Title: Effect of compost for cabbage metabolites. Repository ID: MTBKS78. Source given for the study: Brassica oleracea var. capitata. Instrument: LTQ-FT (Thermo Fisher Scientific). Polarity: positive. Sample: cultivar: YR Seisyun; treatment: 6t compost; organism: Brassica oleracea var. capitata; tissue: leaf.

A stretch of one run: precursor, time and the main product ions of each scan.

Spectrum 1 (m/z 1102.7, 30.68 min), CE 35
666.4 100
665.3 99
1084.6 57
647.2 39
485.3 31
648.3 29
1044.5 28
486.3 22
892.4 16
1083.7 13
893.4 12
608.3 11
1043.4 11
971.5 11
607.3 10
891.5 9
989.6 8
970.6 8

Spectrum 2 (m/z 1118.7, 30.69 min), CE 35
1086.4 100
1016.0 62
986.7 57

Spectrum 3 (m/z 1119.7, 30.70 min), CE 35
811.1 100
1083.1 28
1007.8 18
1062.0 12
805.1 10
1102.0 10
983.1 5

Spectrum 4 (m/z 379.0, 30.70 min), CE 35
311.0 100
310.0 32

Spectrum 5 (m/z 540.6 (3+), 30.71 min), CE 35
522.3 100
668.3 77
496.5 54
489.1 52
523.3 50
512.1 43
471.1 30
495.3 26
315.4 25
225.2 22
221.3 20
424.2 20
476.4 20
419.0 20
409.5 19
479.3 19
795.0 19
332.2 17

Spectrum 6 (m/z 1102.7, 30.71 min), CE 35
665.3 100
666.3 58
1084.7 39
647.2 29
486.2 20
648.3 19
485.3 19
1044.5 16
1083.6 10
1043.4 9
892.4 9
607.3 9
891.6 7
504.1 6
1074.5 5
989.4 5
971.5 5
608.4 4

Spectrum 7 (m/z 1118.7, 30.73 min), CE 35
825.6 100
1061.9 59
934.0 53
830.0 11

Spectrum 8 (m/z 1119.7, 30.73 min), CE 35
855.3 100
676.4 73
675.8 54
1091.8 49
667.7 34
584.4 26

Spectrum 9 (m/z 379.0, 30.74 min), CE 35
311.0 100
310.0 33

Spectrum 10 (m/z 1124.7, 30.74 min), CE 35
1066.6 100
1065.7 97
1106.7 27
1105.7 22
994.6 8
995.6 7
1095.7 4
1038.7 3
1037.7 3
863.5 2
1096.7 2
864.6 2

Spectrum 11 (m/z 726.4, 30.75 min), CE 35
627.7 100
707.5 54
609.1 40
689.7 33
708.4 31
613.4 27
638.8 16
608.1 14
696.9 13
650.8 13
535.4 12
333.3 12
596.4 11
337.1 10
315.1 10
642.1 10
591.6 10
566.0 9

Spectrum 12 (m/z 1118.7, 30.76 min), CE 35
877.6 100
668.6 76
675.8 54
956.3 49
1002.3 48
728.4 45
666.2 45
1004.6 29
1045.5 26
583.1 13
919.5 11

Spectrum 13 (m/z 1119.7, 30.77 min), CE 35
1028.5 100
1048.2 93
649.4 76
956.2 56
676.1 49
941.5 47
792.7 47
910.5 45
1005.4 44
796.9 36
943.4 13

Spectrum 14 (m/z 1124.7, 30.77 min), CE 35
1066.6 100
1065.6 90
1106.7 23
1105.8 23
994.6 6
995.7 6
1038.7 4
1037.6 3
1095.7 3
1096.7 3
1062.6 2

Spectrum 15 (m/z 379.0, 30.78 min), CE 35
311.0 100
310.0 31

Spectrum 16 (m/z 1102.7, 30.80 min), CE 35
665.3 100
666.3 71
1084.5 42
647.3 30
485.3 25
1044.4 17
486.3 16
648.3 15
892.5 13
1083.5 10
607.3 10
1043.5 9
339.2 8
504.1 8
608.3 7
891.3 6
874.6 5
988.4 5

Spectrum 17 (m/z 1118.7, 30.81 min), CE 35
884.1 100
920.6 55
1100.5 45
956.7 40
712.3 38
974.6 29
836.4 24
988.2 23
1078.3 23
615.3 23
875.4 22
1034.1 13
796.2 10
607.0 9
1069.4 9

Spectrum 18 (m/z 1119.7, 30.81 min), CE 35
957.4 100
1091.7 92
485.5 88
722.9 88
1050.4 53
1075.7 40
939.6 30

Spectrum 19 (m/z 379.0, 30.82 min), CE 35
311.0 100
310.0 42

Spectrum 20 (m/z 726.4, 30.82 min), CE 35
708.1 100
609.3 73
613.4 66
709.5 65
690.8 49
706.9 48
596.4 47
597.5 45
627.3 43
681.4 34
534.0 33
550.3 29
643.5 29
371.2 28
564.2 24
332.5 24
385.2 21
628.5 21

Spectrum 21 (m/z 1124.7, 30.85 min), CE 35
1066.7 100
1065.7 89
1106.7 28
1105.7 20
995.7 7
994.6 7
1038.7 4
1096.8 4
1095.7 3
864.6 3
1037.7 3
863.5 2
899.7 2

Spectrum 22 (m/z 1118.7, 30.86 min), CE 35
682.4 100
779.7 78
876.6 23

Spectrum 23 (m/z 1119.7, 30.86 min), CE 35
913.5 100
957.6 54
455.0 48
1101.2 44
1056.8 37
812.5 30
1073.8 29
889.6 26
963.0 22
892.3 19
828.6 18
641.8 16

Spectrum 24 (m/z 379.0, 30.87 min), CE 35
310.9 100
310.0 33

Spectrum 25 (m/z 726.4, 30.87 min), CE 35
613.3 100
627.5 98
609.1 71
608.4 48
707.2 40
596.6 38
708.6 32
516.3 27
686.4 22
372.3 16
464.2 13
535.6 13
298.1 13
634.2 13
498.3 12
255.2 11
689.4 11
628.7 11

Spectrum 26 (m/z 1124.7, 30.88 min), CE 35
1066.7 100
1065.6 93
1106.6 24
1105.7 23
994.6 7
995.6 7
1096.6 4
1038.8 4
1095.6 3
1037.7 3
863.4 2

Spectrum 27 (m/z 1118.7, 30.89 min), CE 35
675.8 100
666.3 85
1020.7 63
790.4 61
956.3 54

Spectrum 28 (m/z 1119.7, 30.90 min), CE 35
1087.0 100
616.3 97
617.3 71
1006.5 66
1021.6 51
1035.6 47
663.5 41
1102.5 37
988.2 33
725.2 22
1061.9 22
899.7 15

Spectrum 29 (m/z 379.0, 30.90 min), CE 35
310.9 100
310.0 31

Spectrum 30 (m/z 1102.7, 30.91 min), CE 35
665.3 100
666.3 72
1084.7 39
647.3 28
485.3 25
648.3 22
486.2 21
1044.5 19
1083.7 15
892.5 12
607.3 10
1043.4 9
339.2 8
608.3 8
971.5 7
893.5 6
989.3 5
746.3 5

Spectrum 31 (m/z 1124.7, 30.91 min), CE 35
1066.6 100
1065.6 71
1106.7 24
1105.7 18
995.7 7
994.6 5
1096.7 4
1038.7 4
1095.6 3
1037.7 3
863.5 2
864.5 2

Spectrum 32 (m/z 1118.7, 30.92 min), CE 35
691.1 100
652.8 96
794.7 53
971.4 40
1100.8 36
1100.0 18

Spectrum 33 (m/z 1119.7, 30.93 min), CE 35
932.4 100
1096.6 93
667.0 81
1057.7 74
1101.7 56
1048.4 56
1091.1 51
1090.1 49
861.4 42
521.3 25
851.8 16

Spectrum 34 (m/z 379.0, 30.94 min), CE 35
311.0 100
310.0 30

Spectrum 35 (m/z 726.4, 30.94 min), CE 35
627.4 100
613.4 62
596.4 44
707.3 38
609.4 31
608.5 30
628.2 29
708.3 20
387.2 17
564.4 16
333.4 14
639.7 8
488.3 8
512.0 7
698.5 7
397.4 7
216.4 7
243.5 7

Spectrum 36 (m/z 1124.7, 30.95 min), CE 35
1066.6 100
1065.7 63
1106.6 24
1105.6 17
994.6 6
995.7 6
1038.6 4
1096.8 4
863.7 2
899.5 2

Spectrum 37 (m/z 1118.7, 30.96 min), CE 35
753.9 100
763.9 92
795.6 70
462.1 41
432.1 28
1047.5 23
956.3 22
958.6 18

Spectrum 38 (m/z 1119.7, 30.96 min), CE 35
989.1 100
811.4 42
963.0 14

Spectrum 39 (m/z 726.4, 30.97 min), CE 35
627.4 100
613.6 89
707.4 86
609.2 72
706.0 68
708.4 53
614.5 45
704.6 44
596.4 40
520.6 36
677.8 34
267.5 33
556.4 30
608.5 29
487.9 23
682.1 21
671.0 21
679.6 20

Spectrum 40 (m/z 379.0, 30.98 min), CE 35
311.0 100
310.0 31

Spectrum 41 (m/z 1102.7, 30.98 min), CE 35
665.3 100
666.4 82
1084.7 36
647.3 28
648.4 27
485.3 24
1083.6 22
486.2 21
1044.5 15
607.2 11
892.3 11
1043.5 10
339.2 10
608.3 8
891.5 7
504.4 7
875.7 7
893.4 7

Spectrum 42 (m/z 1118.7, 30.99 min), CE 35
938.9 100
513.6 74
1082.3 58
775.5 48
1074.9 29
937.0 27
485.1 16
682.5 16

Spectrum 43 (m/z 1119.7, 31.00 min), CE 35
1041.2 100
894.9 54
708.4 49
608.2 44
957.4 38
963.9 32
680.9 30
557.4 22
794.2 16
985.5 15
1091.5 11

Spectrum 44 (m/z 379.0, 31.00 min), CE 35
311.0 100
310.0 29

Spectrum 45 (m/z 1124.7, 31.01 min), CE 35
1066.6 100
1065.7 82
1106.7 26
1105.7 19
995.6 7
994.6 6
1096.7 4
1038.7 4
1037.7 3
1095.6 3
864.6 2

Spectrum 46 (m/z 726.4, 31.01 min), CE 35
609.3 100
627.3 83
596.3 65
708.6 63
707.7 47
613.2 40
612.2 32
540.8 22
572.6 18
405.2 17
689.6 17
626.7 17
613.8 17
383.2 16
454.3 16
666.8 15
384.4 14
607.7 10

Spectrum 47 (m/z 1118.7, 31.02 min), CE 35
938.6 100
736.4 95
1091.9 68
1099.9 63
792.5 57
667.3 22
956.2 19

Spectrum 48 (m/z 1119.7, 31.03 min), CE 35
1101.6 100
957.3 46
890.8 45
1078.5 39
1045.5 33
756.8 33
814.1 32
1006.3 21
861.5 16
690.4 13

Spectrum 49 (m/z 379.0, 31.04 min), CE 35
311.0 100
310.0 35

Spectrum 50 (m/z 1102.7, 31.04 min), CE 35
665.3 100
666.4 39
647.3 31
485.3 25
1084.7 22
1083.6 21
486.3 17
648.3 14
1044.3 14
1043.4 14
607.3 10
339.1 8
891.5 7
892.4 7
970.4 5
971.4 4
745.8 4
504.1 4

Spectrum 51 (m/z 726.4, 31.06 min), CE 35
609.4 100
627.4 97
708.3 84
693.4 69
613.2 67
608.5 52
707.2 51
635.7 28
651.1 27
685.4 25
628.8 23
726.4 19
445.2 18
633.2 17
611.3 16
667.6 16
329.3 15
529.5 14

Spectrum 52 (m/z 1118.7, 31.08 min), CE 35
1020.1 100
775.2 94
920.6 51
794.6 44
773.2 37
641.5 25

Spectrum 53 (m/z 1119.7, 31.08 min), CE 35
1101.4 100
921.8 60
1069.2 41
1075.5 31
1008.6 30
957.6 29
622.9 27
650.6 26

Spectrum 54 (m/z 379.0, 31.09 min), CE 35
311.0 100
310.0 32

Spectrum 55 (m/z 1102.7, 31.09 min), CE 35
665.3 100
666.4 41
647.3 31
1084.6 28
485.4 22
1043.4 16
1083.5 16
486.3 14
648.4 14
1044.5 10
607.3 8
339.2 7
891.4 6
892.4 6
893.6 5
970.5 5
971.6 5
504.3 4

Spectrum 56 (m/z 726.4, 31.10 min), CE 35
708.5 100
627.4 95
707.6 58
595.9 58
609.4 53
651.8 38
613.2 35
593.9 32
608.5 23
665.9 23
347.5 22
371.1 21
690.2 21
465.5 20
614.5 19
555.0 18
351.1 18
472.9 16

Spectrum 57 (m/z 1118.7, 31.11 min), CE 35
938.6 100
1100.9 75
1064.4 55
850.4 28
665.3 23

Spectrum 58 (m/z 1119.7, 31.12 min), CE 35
796.5 100
1083.4 93
382.3 85
777.1 81
1101.1 73
836.8 66
878.4 57
679.7 41
957.6 38
447.4 26

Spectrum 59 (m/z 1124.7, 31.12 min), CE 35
1066.6 100
1065.7 74
1106.7 26
1105.6 15
995.6 6
994.5 5
1096.5 4
1038.7 3
1037.8 2
1095.6 2
863.7 2

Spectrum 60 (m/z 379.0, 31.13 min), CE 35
311.0 100
310.0 31

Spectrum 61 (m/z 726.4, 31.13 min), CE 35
708.5 100
609.4 79
627.6 47
613.8 37
596.5 32
707.5 32
697.3 31
595.6 29
628.4 27
350.9 26
607.0 24
608.6 22
613.1 21
348.5 20
550.4 15
419.1 15
512.8 14
554.4 13

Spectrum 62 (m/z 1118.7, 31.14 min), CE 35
1100.2 100
1074.1 71
851.4 61
663.4 52
908.6 41
935.0 36
1034.6 17
736.7 17
1082.3 10
1032.5 9
1091.8 9
486.5 8

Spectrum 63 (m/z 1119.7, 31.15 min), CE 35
1061.3 100
829.5 84
791.4 72
1009.0 63
656.9 59
946.2 42
449.1 32
908.8 32
949.4 13

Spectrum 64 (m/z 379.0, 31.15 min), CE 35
311.0 100
310.0 30

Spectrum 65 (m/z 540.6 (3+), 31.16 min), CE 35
736.6 100
509.6 24
327.2 12
480.5 6
483.8 6
428.1 6
436.3 6
407.0 5
626.6 4
369.2 4
1065.5 3
476.4 3
523.6 3
498.3 3

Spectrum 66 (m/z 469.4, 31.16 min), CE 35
451.5 100
293.2 76
438.7 46
450.8 44
333.5 32
341.3 32
435.6 30
460.3 30
274.5 25
282.1 24
348.9 24
416.0 22
335.2 21
230.9 20
357.2 18
159.2 17
260.2 17
406.3 16

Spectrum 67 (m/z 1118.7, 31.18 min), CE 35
823.0 100
1100.4 48
682.3 44
1034.1 41
863.8 30
909.8 30
942.0 22
989.2 20
1101.4 18
809.6 17
912.9 13

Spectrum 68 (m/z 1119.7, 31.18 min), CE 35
961.5 100
1048.8 94
669.2 79
1050.9 71
619.0 66
1033.0 40
588.6 21

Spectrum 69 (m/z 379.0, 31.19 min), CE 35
311.0 100
310.0 32

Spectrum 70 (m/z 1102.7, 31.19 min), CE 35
665.3 100
666.3 76
1084.7 46
647.3 27
648.3 25
1083.8 22
1044.4 20
486.2 19
485.3 18
892.3 13
971.4 10
1043.5 9
893.5 7
339.2 7
607.3 7
608.3 6
891.3 6
1074.5 5

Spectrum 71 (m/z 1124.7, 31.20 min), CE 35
1065.7 100
1066.7 85
1105.7 24
1106.7 22
994.6 7
995.6 5
1038.6 3
1037.6 3
1095.7 3
1096.6 3
863.4 3

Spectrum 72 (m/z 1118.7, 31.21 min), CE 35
1100.8 100
809.0 80
799.4 79
974.0 63
1082.2 28
989.7 16

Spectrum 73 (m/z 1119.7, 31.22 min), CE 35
1083.5 100
1101.4 81
939.5 75
1091.6 71
1031.7 67
1073.3 66
910.5 61
845.0 56
632.4 43
783.6 43
877.7 39
958.6 35
890.5 28
781.7 27

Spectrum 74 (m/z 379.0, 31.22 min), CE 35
310.9 100
309.9 28
